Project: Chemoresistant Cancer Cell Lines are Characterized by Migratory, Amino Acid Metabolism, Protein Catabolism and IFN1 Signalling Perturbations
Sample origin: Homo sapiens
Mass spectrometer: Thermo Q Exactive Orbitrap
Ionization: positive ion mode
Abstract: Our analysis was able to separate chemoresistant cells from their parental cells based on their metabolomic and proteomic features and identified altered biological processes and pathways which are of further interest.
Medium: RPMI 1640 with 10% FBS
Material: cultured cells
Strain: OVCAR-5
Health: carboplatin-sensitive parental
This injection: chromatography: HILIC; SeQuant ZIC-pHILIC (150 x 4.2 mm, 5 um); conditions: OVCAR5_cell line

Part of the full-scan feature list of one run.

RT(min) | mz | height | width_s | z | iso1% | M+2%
12.14 | 118.052 | 8.3e5 | 13 | - | - | -
12.14 | 468.162 | 8.0e5 | 11 | - | - | -
12.14 | 233.927 | 7.5e5 | 7 | - | - | -
12.14 | 88.076 | 7.2e5 | 24 | - | - | -
12.14 | 131.962 | 5.7e5 | 15 | - | - | -
12.16 | 130.967 | 3.5e6 | 104 | - | - | -
12.16 | 171.096 | 1.3e6 | 18 | - | - | -
12.16 | 118.119 | 9.2e5 | 12 | - | - | -
12.16 | 124.087 | 8.8e5 | 17 | - | - | -
12.16 | 203.053 | 8.7e5 | 17 | - | - | -
12.16 | 335.187 | 8.2e5 | 11 | - | - | -
12.16 | 349.766 | 7.6e5 | 12 | - | - | -
12.16 | 370.013 | 7.3e5 | 10 | - | - | -
12.16 | 250.140 | 6.1e5 | 8 | - | - | -
12.16 | 570.422 | 5.7e5 | 10 | - | - | -
12.17 | 145.026 | 9.6e5 | 13 | - | - | -
12.17 | 322.828 | 6.9e5 | 23 | - | - | -
12.17 | 224.059 | 6.5e5 | 10 | - | - | -
12.17 | 207.019 | 6.2e5 | 11 | - | - | -
12.17 | 324.866 | 5.7e5 | 15 | - | - | -
12.17 | 464.065 | 5.7e5 | 5 | - | - | -
12.19 | 201.576 | 2.3e6 | 14 | - | - | -
12.19 | 194.103 | 1.5e6 | 19 | - | - | -
12.19 | 118.103 | 1.0e6 | 6 | - | - | -
12.19 | 151.861 | 7.0e5 | 9 | - | - | -
12.20 | 172.133 | 3.3e6 | 15 | - | - | -
12.20 | 145.004 | 2.3e6 | 17 | - | - | -
12.20 | 144.963 | 1.9e6 | 7 | - | - | -
12.20 | 212.062 | 1.4e6 | 6 | - | - | -
12.20 | 212.134 | 1.2e6 | 7 | - | - | -
12.20 | 146.961 | 8.4e5 | 14 | - | - | -
12.20 | 156.077 | 8.0e5 | 15 | - | - | -
12.20 | 173.092 | 6.8e5 | 12 | - | - | -
12.20 | 375.239 | 6.0e5 | 5 | - | - | -
12.22 | 123.955 | 7.7e5 | 13 | - | - | -
12.23 | 194.118 | 3.5e6 | 15 | - | - | -
12.23 | 164.981 | 1.2e6 | 15 | - | - | -
12.25 | 144.102 | 1.9e6 | 8 | - | - | -
12.25 | 212.897 | 8.0e5 | 14 | - | - | -
12.25 | 188.176 | 6.7e5 | 38 | - | - | -
12.26 | 160.097 | 1.7e6 | 11 | - | - | -
12.26 | 144.998 | 1.6e6 | 21 | - | - | -
12.31 | 307.952 | 3.1e6 | 21 | - | - | -
12.31 | 121.081 | 1.7e6 | 19 | - | - | -
12.35 | 410.108 | 2.3e6 | 11 | - | - | -
12.37 | 475.325 | 3.7e6 | 14 | - | - | -
12.37 | 116.048 | 3.4e6 | 11 | - | - | -
12.37 | 445.165 | 2.0e6 | 53 | - | - | -
12.37 | 220.022 | 1.4e6 | 16 | - | - | -
12.37 | 697.539 | 1.4e6 | 11 | - | - | -
12.37 | 432.089 | 1.3e6 | 9 | - | - | -
12.37 | 192.576 | 1.2e6 | 4 | - | - | -
12.38 | 237.148 | 2.9e6 | 11 | - | - | -
12.38 | 545.157 | 2.5e6 | 12 | - | - | -
12.38 | 430.093 | 2.4e6 | 12 | - | - | -
12.38 | 343.242 | 1.9e6 | 13 | - | - | -
12.38 | 568.407 | 1.7e6 | 16 | - | - | -
12.40 | 408.111 | 3.7e6 | 13 | - | - | -
12.40 | 309.950 | 2.9e6 | 20 | - | - | -
12.40 | 522.174 | 2.9e6 | 10 | - | - | -
12.40 | 115.443 | 1.8e6 | 7 | - | - | -
12.40 | 488.297 | 1.7e6 | 16 | - | - | -
12.40 | 412.106 | 1.7e6 | 9 | - | - | -
12.41 | 116.706 | 3.5e6 | 7 | - | - | -
12.41 | 115.440 | 3.4e6 | 12 | - | - | -
12.41 | 229.155 | 1.9e6 | 14 | - | - | -
12.41 | 524.175 | 1.8e6 | 11 | - | - | -
12.41 | 117.059 | 1.5e6 | 10 | - | - | -
12.41 | 246.030 | 1.5e6 | 14 | - | - | -
12.41 | 476.329 | 1.2e6 | 10 | - | - | -
12.41 | 92.058 | 1.2e6 | 14 | - | - | -
12.43 | 205.003 | 3.2e6 | 14 | - | - | -
12.43 | 523.175 | 2.6e6 | 11 | - | - | -
12.43 | 160.035 | 2.2e6 | 10 | - | - | -
12.43 | 525.173 | 1.4e6 | 8 | - | - | -
12.43 | 547.154 | 1.3e6 | 9 | - | - | -
12.44 | 157.097 | 3.2e6 | 21 | - | - | -
12.44 | 407.111 | 1.5e6 | 8 | - | - | -
12.44 | 119.079 | 1.1e6 | 14 | - | - | -
12.47 | 207.001 | 9.4e5 | 10 | - | - | -
12.49 | 200.176 | 2.2e6 | 24 | - | - | -
12.49 | 525.117 | 1.3e6 | 16 | - | - | -
12.50 | 116.092 | 2.6e6 | 7 | - | - | -
12.52 | 116.042 | 4.0e6 | 9 | - | - | -
12.53 | 133.061 | 3.2e6 | 10 | - | - | -
12.55 | 453.845 | 3.0e6 | 16 | - | - | -
12.55 | 398.882 | 1.3e6 | 9 | - | - | -
12.55 | 191.029 | 9.7e5 | 15 | - | - | -
12.56 | 167.104 | 1.0e6 | 5 | - | - | -
12.56 | 163.054 | 9.2e5 | 44 | - | - | -
12.58 | 115.050 | 1.0e6 | 9 | - | - | -
12.59 | 285.241 | 1.3e6 | 15 | - | - | -
12.61 | 121.958 | 1.4e6 | 55 | - | - | -
12.61 | 329.154 | 8.6e5 | 5 | - | - | -
12.62 | 243.133 | 2.7e6 | 12 | - | - | -
12.62 | 147.978 | 1.9e6 | 5 | - | - | -
12.62 | 224.059 | 1.0e6 | 5 | - | - | -
12.62 | 340.739 | 8.5e5 | 25 | - | - | -
12.64 | 162.125 | 1.7e6 | 7 | - | - | -
12.64 | 599.401 | 1.4e6 | 74 | - | - | -
